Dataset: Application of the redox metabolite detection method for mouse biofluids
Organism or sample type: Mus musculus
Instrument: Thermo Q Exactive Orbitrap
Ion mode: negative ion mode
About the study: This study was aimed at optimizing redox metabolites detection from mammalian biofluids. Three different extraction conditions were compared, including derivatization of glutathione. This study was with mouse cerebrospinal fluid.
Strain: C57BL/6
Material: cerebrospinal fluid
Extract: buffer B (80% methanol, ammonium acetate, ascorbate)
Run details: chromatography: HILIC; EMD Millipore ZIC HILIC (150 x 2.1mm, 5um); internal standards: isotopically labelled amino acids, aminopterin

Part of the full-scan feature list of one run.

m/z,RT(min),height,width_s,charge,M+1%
330.081,8.63,4.0e4,12,-,-
93.019,8.63,4.0e4,18,-,-
169.087,8.63,3.2e4,6,-,-
157.014,8.63,3.1e4,20,-,-
419.067,8.63,2.3e4,15,-,-
94.984,8.63,2.2e4,20,-,-
249.042,8.63,2.2e4,3,-,-
297.244,8.63,2.2e4,8,-,-
166.015,8.63,2.2e4,17,-,-
223.076,8.63,2.0e4,9,-,-
173.046,8.63,1.9e4,9,-,-
261.061,8.63,1.9e4,5,-,-
326.994,8.63,1.7e4,9,-,-
170.046,8.63,1.7e4,9,-,-
153.020,8.65,1.2e5,17,-,-
242.052,8.65,7.9e4,33,-,-
154.947,8.65,4.7e4,41,-,-
133.066,8.65,2.7e4,50,-,-
124.988,8.65,1.8e4,32,-,-
192.103,8.65,1.8e4,9,-,-
167.038,8.65,1.7e4,9,-,-
367.358,8.65,1.7e4,8,-,-
294.135,8.65,1.7e4,27,-,-
291.036,8.68,3.1e4,27,-,-
127.999,8.68,2.6e4,23,-,-
211.134,8.68,2.3e4,12,-,-
116.072,8.68,2.2e4,30,-,-
94.030,8.68,2.0e4,9,-,-
245.997,8.68,1.7e4,11,-,-
439.149,8.70,9.5e4,9,1,19
83.014,8.70,4.8e4,8,-,-
273.073,8.73,6.4e4,15,1,14
207.002,8.73,6.1e4,17,-,-
219.070,8.73,4.0e4,12,-,-
224.083,8.73,3.7e4,24,-,-
218.950,8.73,3.3e4,29,-,-
417.188,8.73,2.6e4,5,-,-
77.970,8.73,2.2e4,27,-,-
130.087,8.73,2.1e4,23,-,-
200.054,8.73,2.0e4,11,-,-
